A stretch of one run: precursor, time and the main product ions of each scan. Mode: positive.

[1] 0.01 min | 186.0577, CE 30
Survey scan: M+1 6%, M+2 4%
# ++++, >60%
186.0582
# ++, 5-25%
106.0652
# +, <5%
93.0574 168.0476

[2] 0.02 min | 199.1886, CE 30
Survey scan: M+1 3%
# ++++, >60%
199.1889
# +, <5%
74.0965 80.9481 100.0760

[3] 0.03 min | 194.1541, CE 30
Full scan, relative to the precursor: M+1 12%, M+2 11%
# ++++, >60%
194.1541
# +, <5%
98.0599 104.0706 135.0442

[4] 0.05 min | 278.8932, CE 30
# ++++, >60%
149.0236
# ++, 5-25%
80.9480

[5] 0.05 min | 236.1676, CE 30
# ++++, >60%
104.0707
# +++, 25-60%
219.0476 236.1679
# ++, 5-25%
133.1047 135.0839 141.0008 171.1206
# +, <5%
219.1922

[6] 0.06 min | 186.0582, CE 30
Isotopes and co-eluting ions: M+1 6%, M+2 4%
# ++++, >60%
186.0583
# ++, 5-25%
106.0653
# +, <5%
93.0574 168.0478

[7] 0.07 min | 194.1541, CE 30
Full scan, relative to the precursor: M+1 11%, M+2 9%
# ++++, >60%
194.1541
# +, <5%
98.0599 104.0705 135.0441

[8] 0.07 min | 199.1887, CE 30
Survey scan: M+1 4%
# ++++, >60%
199.1889
# +, <5%
74.0965 80.9478

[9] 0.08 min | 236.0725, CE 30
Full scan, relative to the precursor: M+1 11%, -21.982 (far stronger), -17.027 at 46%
# ++++, >60%
104.0707
# +++, 25-60%
219.0482
# ++, 5-25%
133.1043 141.0011 171.1208 236.0723
# +, <5%
84.9596 95.0488 135.0834

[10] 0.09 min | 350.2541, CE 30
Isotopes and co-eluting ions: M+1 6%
# ++++, >60%
171.1200
# +++, 25-60%
133.1044 350.2537
# ++, 5-25%
105.0733 115.0940 135.0835 143.0892 218.1573
# +, <5%
107.0527 219.2068

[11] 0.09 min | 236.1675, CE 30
# ++++, >60%
104.0707
# +++, 25-60%
219.0479 236.1683
# ++, 5-25%
133.1043 135.0836 141.0009 171.1199
# +, <5%
90.9767

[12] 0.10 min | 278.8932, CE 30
# ++++, >60%
149.0235
# ++, 5-25%
80.9480

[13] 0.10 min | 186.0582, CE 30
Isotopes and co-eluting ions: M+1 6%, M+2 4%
# ++++, >60%
186.0582
# ++, 5-25%
106.0652
# +, <5%
84.9596 93.0574 168.0477

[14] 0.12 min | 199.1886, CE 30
# ++++, >60%
199.1889
# +, <5%
74.0966 80.9479

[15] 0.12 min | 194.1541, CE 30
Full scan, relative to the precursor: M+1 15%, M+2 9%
# ++++, >60%
194.1541
# +, <5%
98.0600 104.0705 135.0442

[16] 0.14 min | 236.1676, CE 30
# ++++, >60%
104.0708
# +++, 25-60%
219.0478 236.1682
# ++, 5-25%
133.1044 135.0833 141.0003 171.1199

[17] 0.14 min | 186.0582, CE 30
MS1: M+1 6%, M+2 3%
# ++++, >60%
186.0583
# ++, 5-25%
106.0653
# +, <5%
93.0573 168.0477

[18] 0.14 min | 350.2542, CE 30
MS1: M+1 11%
# ++++, >60%
171.1202
# +++, 25-60%
133.1045 350.2552
# ++, 5-25%
105.0730 135.0835 143.0894 218.1573
# +, <5%
80.9479 109.0316

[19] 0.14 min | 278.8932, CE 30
# ++++, >60%
149.0235
# ++, 5-25%
80.9480

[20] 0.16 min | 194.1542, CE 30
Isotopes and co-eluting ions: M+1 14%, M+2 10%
# ++++, >60%
194.1541
# ++, 5-25%
135.0442
# +, <5%
98.0602 104.0706

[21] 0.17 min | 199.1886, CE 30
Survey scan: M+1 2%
# ++++, >60%
199.1889
# +, <5%
74.0965 80.9480

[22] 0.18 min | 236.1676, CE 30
# ++++, >60%
104.0707 236.1677
# +++, 25-60%
219.0476
# ++, 5-25%
133.1046 135.0839 141.0012 171.1203 219.2168
# +, <5%
183.9329 210.1055

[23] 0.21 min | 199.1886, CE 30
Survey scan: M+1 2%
# ++++, >60%
199.1889
# +, <5%
74.0963 80.9478 100.0757

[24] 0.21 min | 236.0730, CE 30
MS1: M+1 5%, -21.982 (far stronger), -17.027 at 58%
# ++++, >60%
104.0707
# +++, 25-60%
219.0478
# ++, 5-25%
133.1040 141.0005 171.1200 236.0717
# +, <5%
95.0493 135.0835

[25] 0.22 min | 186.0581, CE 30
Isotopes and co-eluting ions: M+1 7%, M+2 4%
# ++++, >60%
186.0583
# ++, 5-25%
106.0653
# +, <5%
93.0575 168.0479

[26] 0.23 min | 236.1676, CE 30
# ++++, >60%
104.0707
# +++, 25-60%
219.0479 236.1678
# ++, 5-25%
133.1045 135.0835 141.0003 171.1205 219.2190
# +, <5%
90.9766 130.0683

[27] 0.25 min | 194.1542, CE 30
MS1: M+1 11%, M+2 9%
# ++++, >60%
194.1541
# +, <5%
98.0604 104.0708 135.0442

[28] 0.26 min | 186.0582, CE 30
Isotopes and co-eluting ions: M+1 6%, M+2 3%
# ++++, >60%
186.0583
# ++, 5-25%
106.0653
# +, <5%
93.0574 168.0479

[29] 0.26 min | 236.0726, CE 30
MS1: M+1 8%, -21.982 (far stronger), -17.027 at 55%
# ++++, >60%
104.0708
# +++, 25-60%
219.0479
# ++, 5-25%
133.1042 135.0835 141.0003 171.1199 236.0714
# +, <5%
90.9763 95.0491 143.0886

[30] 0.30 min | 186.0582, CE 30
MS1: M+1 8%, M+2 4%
# ++++, >60%
186.0583
# ++, 5-25%
106.0653
# +, <5%
93.0576 168.0477

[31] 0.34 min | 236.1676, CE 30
# ++++, >60%
104.0708
# +++, 25-60%
219.0479 236.1684
# ++, 5-25%
133.1053 141.0008 171.1204
# +, <5%
95.0495 219.2287

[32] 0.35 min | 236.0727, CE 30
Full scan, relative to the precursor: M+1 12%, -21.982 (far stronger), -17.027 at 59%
# ++++, >60%
104.0708
# +++, 25-60%
171.1204 219.0477
# ++, 5-25%
133.1045 135.0833 141.0008
# +, <5%
109.0841 160.8143 173.0685 236.0720

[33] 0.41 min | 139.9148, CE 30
# ++++, >60%
79.7603 102.7087

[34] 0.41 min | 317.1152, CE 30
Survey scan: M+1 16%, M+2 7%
# ++++, >60%
206.1952 232.9025 317.1129
# +++, 25-60%
110.8672 111.8401

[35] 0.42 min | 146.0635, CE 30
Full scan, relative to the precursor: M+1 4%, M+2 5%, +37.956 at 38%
# ++++, >60%
146.0613
# ++, 5-25%
82.0654 87.0265 87.0443 98.0603 101.0421
# +, <5%
75.0263 81.0336 129.0373

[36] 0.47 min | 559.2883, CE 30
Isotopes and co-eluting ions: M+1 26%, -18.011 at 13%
# ++++, >60%
559.2898
# +, <5%
191.2281 228.1415 304.1912

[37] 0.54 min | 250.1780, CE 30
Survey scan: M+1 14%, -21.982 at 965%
# ++++, >60%
250.1780
# +, <5%
214.8669

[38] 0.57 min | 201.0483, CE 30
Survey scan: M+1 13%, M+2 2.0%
# ++++, >60%
201.0483
# +, <5%
201.0035 201.0835 201.0921

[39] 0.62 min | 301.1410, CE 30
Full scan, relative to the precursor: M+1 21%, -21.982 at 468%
# ++++, >60%
301.1435
# +, <5%
106.0651 151.0042 151.0178 219.2261

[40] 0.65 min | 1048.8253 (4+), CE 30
# ++++, >60%
70.0653 86.0965 120.0809 211.1444 360.1223 866.3723
# +++, 25-60%
72.0809 183.1495 928.8745 1238.2087

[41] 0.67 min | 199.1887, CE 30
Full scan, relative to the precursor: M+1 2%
# ++++, >60%
199.1889
# +, <5%
74.0966 84.9598 102.9702 143.0856

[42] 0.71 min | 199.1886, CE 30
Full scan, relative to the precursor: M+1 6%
# ++++, >60%
199.1888
# +, <5%
74.0965 84.9598 100.0760 143.0854

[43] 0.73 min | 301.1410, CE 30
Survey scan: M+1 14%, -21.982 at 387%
# ++++, >60%
301.1436
# +, <5%
107.9135 160.9655 219.2132 223.8677 283.1326

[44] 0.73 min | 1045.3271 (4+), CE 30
# ++++, >60%
70.0653 72.0809 86.0966 120.0809 183.1492 211.1443 344.1282 850.3756
# +++, 25-60%
1103.6206 1392.8088

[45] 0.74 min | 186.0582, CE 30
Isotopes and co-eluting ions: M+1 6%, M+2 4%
# ++++, >60%
186.0583
# ++, 5-25%
106.0652
# +, <5%
84.9598 93.0574 168.0476

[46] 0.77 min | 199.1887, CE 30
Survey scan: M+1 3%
# ++++, >60%
199.1888
# +, <5%
74.0964 84.9598

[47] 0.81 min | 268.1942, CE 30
# ++++, >60%
211.1233 268.1927
# ++, 5-25%
183.0918 184.0956 253.1705

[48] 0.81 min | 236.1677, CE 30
# ++++, >60%
104.0708
# +++, 25-60%
219.0478 236.1681
# ++, 5-25%
133.1045 135.0839 141.0004 171.1207 214.7501
# +, <5%
105.0732 213.1932

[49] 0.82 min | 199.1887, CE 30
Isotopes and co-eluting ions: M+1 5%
# ++++, >60%
199.1889
# +, <5%
74.0966 84.9597

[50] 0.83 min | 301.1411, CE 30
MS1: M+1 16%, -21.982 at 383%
# ++++, >60%
301.1436
# +, <5%
82.9448 106.0656 131.0865 161.0967 173.1324 209.0612 219.2097 223.0755 269.1297

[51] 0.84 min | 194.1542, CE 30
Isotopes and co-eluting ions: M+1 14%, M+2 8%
# ++++, >60%
194.1541
# +, <5%
98.0600 104.0706 135.0442

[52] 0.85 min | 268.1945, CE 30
# ++++, >60%
211.1232 268.1926
# ++, 5-25%
183.0916 184.0959 253.1703

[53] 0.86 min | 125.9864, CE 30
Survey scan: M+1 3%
# ++++, >60%
84.9598
# ++, 5-25%
102.9703

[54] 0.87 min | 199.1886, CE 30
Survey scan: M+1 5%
# ++++, >60%
199.1889
# +, <5%
74.0965 84.9598

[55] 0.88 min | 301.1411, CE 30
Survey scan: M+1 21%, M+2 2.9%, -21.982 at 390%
# ++++, >60%
301.1437
# +, <5%
80.9476 136.1460 161.0968 173.1326 219.2046 223.0755

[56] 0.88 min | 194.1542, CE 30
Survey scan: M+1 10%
# ++++, >60%
194.1542
# ++, 5-25%
135.0441
# +, <5%
98.0602 104.0706

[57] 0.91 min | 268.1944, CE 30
# ++++, >60%
211.1232 268.1920
# ++, 5-25%
183.0924 184.0955 253.1700
# +, <5%
167.0690

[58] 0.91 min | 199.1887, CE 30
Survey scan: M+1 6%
# ++++, >60%
199.1889
# +, <5%
74.0966 84.9598

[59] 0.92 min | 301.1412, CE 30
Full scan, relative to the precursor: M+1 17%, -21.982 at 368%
# ++++, >60%
301.1434
# +, <5%
106.0655 219.1934 235.9682

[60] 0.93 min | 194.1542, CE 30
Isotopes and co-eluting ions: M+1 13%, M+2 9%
# ++++, >60%
194.1541
# +, <5%
98.0600 104.0708 135.0441

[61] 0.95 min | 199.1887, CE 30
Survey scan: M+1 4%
# ++++, >60%
199.1889
# +, <5%
74.0966 84.9600 100.0757

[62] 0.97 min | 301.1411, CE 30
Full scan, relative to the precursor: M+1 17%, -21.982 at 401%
# ++++, >60%
301.1433
# +, <5%
106.0650 215.1452

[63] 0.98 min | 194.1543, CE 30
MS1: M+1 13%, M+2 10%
# ++++, >60%
194.1541
# +, <5%
98.0600 104.0707 129.0732 135.0443

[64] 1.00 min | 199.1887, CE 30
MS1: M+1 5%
# ++++, >60%
199.1889
# +, <5%
74.0965 84.9600

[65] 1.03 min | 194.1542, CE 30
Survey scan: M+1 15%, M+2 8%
# ++++, >60%
194.1542
# +, <5%
98.0601 104.0704 135.0444

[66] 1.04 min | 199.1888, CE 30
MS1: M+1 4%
# ++++, >60%
199.1889
# +, <5%
74.0965 84.9597

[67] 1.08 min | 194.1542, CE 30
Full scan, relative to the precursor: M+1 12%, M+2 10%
# ++++, >60%
194.1541
# +, <5%
98.0601 104.0708 135.0443

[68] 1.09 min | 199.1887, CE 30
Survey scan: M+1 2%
# ++++, >60%
199.1889
# +, <5%
74.0966 84.9596

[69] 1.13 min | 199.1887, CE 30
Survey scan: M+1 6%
# ++++, >60%
199.1889
# +, <5%
74.0966 84.9599 100.0758

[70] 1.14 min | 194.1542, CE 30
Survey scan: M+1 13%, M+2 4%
# ++++, >60%
194.1541
# +, <5%
98.0602 104.0708 135.0440

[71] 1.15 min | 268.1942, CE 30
# ++++, >60%
211.1232 268.1932
# ++, 5-25%
253.1703
# +, <5%
184.0956

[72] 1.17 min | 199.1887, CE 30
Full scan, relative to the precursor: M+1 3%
# ++++, >60%
199.1889
# +, <5%
74.0964 84.9597 100.0756

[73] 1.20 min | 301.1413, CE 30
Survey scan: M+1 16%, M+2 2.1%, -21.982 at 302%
# ++++, >60%
301.1417
# +, <5%
245.0775

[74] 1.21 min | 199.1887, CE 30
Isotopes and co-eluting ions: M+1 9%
# ++++, >60%
199.1889
# +, <5%
74.0966 84.9599 100.0759

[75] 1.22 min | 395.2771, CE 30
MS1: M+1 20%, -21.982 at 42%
# ++++, >60%
395.2771
# +, <5%
219.1941

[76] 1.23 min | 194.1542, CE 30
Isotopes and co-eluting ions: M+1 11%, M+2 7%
# ++++, >60%
194.1542
# +, <5%
98.0602 104.0713 135.0443

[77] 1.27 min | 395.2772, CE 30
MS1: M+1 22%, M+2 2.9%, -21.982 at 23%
# ++++, >60%
395.2770
# +, <5%
395.4001

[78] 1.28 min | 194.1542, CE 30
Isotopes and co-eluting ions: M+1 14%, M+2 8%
# ++++, >60%
194.1541
# +, <5%
98.0601 104.0708 135.0444

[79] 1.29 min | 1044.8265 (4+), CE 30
# ++++, >60%
70.0653 86.0965 120.0809 211.1443 866.3727 923.5445 1230.2084
# +++, 25-60%
72.0809 183.1496 1384.7975

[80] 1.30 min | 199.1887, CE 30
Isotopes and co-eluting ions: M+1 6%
# ++++, >60%
199.1889
# +, <5%
74.0967 84.9598 100.0760

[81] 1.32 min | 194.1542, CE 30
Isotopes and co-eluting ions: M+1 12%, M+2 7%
# ++++, >60%
194.1541
# +, <5%
98.0603 104.0709 135.0441

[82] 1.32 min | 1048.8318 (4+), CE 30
# ++++, >60%
70.0653 86.0965 120.0809 183.1492 190.0533 211.1440 880.3869 923.5424 1230.2094 1384.7926

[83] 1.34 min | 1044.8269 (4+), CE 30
# ++++, >60%
70.0653 86.0965 120.0809 211.1443 866.3721 923.5436
# +++, 25-60%
72.0809 183.1494 923.8751 1230.2076

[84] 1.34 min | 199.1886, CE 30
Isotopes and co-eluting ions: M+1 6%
# ++++, >60%
199.1889
# +, <5%
74.0965 84.9599

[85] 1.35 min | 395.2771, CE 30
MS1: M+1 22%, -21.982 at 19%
# ++++, >60%
395.2771
# +, <5%
219.1640

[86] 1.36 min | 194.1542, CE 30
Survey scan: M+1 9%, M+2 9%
# ++++, >60%
194.1541
# +, <5%
98.0603 104.0710 135.0441

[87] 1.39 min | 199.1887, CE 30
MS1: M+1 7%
# ++++, >60%
199.1889
# +, <5%
74.0964 84.9599

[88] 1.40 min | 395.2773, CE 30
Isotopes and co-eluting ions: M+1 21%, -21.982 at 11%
# ++++, >60%
395.2771

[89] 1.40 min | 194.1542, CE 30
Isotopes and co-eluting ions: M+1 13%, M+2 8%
# ++++, >60%
194.1541
# +, <5%
98.0600 104.0708 135.0441

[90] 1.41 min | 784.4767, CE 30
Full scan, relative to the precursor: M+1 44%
# ++++, >60%
184.0735
# ++, 5-25%
86.0965 784.4769
# +, <5%
124.9999

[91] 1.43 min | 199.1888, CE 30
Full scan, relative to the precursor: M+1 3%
# ++++, >60%
199.1889
# +, <5%
74.0966 100.0758

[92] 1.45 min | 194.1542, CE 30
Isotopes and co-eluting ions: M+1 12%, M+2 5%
# ++++, >60%
194.1541
# +, <5%
98.0600 104.0707 129.0729 135.0442

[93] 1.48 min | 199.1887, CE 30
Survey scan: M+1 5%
# ++++, >60%
199.1889
# +, <5%
74.0965 115.0754

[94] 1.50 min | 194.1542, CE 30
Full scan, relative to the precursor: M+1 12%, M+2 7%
# ++++, >60%
194.1541
# +, <5%
98.0600 104.0708 129.0728 135.0442

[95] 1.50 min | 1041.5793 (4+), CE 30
# ++++, >60%
70.0653 72.0809 86.0966 120.0810 183.1498 211.1441 344.1279 850.3800
# +++, 25-60%
923.5463 1230.2125

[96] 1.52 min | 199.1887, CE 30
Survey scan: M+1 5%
# ++++, >60%
199.1889
# +, <5%
74.0966 100.0756

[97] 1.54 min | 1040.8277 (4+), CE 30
# ++++, >60%
70.0653 120.0809 211.1442 344.1276 850.3764 923.5445 923.8734 1230.2100 1384.7985
# +++, 25-60%
72.0809

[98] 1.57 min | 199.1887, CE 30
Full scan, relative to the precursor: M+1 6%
# ++++, >60%
199.1889
# +, <5%
74.0965 111.1169

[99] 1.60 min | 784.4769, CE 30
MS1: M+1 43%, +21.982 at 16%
# ++++, >60%
304.2638
# ++, 5-25%
137.0597 277.1800 383.2429
# +, <5%
351.2173

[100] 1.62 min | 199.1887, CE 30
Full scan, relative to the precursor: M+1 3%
# ++++, >60%
199.1888
# +, <5%
74.0966

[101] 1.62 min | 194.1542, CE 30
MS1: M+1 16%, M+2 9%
# ++++, >60%
194.1541
# +, <5%
98.0601 104.0708 129.0734 135.0441

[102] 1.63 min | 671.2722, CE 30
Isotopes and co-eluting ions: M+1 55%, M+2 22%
# ++++, >60%
551.1932
# ++, 5-25%
569.2020 611.2133 629.2232
# +, <5%
492.1793 494.1971 505.1897

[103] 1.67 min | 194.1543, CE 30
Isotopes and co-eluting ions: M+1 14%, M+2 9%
# ++++, >60%
194.1541
# +, <5%
98.0599 104.0706 135.0442

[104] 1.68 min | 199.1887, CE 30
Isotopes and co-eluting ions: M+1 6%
# ++++, >60%
199.1889
# +, <5%
74.0966

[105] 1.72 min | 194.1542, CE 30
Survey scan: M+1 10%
# ++++, >60%
194.1541
# +, <5%
98.0602 104.0709 129.0727 135.0442

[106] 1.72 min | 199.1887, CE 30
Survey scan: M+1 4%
# ++++, >60%
199.1889
# +, <5%
74.0964 100.0758

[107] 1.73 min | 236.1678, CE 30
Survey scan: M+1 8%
# ++++, >60%
104.0707
# +++, 25-60%
219.0473 236.1688
# ++, 5-25%
133.1044 135.0844 141.0011 171.1203
# +, <5%
219.1449

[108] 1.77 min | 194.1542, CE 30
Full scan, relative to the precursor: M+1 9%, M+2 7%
# ++++, >60%
194.1542
# +, <5%
98.0599 104.0704 135.0442

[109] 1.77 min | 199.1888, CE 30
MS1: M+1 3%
# ++++, >60%
199.1889
# +, <5%
74.0965

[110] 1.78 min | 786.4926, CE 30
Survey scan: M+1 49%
# ++++, >60%
184.0736
# ++, 5-25%
86.0966 786.4922
# +, <5%
125.0000

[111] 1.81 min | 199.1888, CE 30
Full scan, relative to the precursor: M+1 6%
# ++++, >60%
199.1889
# +, <5%
74.0967 84.9598

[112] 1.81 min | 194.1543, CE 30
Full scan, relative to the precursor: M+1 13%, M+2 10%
# ++++, >60%
194.1542
# ++, 5-25%
135.0443
# +, <5%
98.0601 104.0708 129.0734

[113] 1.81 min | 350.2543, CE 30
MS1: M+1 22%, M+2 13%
# ++++, >60%
171.1202
# +++, 25-60%
133.1046 350.2545
# ++, 5-25%
105.0732 115.0938 135.0832 143.0891 218.1568
# +, <5%
107.0522 109.0315

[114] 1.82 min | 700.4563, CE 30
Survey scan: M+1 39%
# ++++, >60%
184.0736
# ++, 5-25%
86.0965 700.4531
# +, <5%
124.9998

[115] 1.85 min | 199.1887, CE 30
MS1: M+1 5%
# ++++, >60%
199.1888
# +, <5%
74.0966 80.9479

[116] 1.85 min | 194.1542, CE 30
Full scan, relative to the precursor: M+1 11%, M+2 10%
# ++++, >60%
194.1541
# +, <5%
98.0603 104.0705 129.0731 135.0441

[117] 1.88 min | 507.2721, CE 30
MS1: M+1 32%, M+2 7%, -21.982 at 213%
# ++++, >60%
507.2720
# +, <5%
359.1838

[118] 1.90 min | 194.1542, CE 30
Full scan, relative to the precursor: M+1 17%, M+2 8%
# ++++, >60%
194.1541
# +, <5%
98.0603 104.0706 135.0442

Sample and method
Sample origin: Arabidopsis thaliana
Instrument: Thermo Q Exactive HF hybrid Orbitrap
Material: plant tissue
Method: lipidomics, CSH C18, positive mode
Title: Arabidopsis Nit1 knockout metabolomics
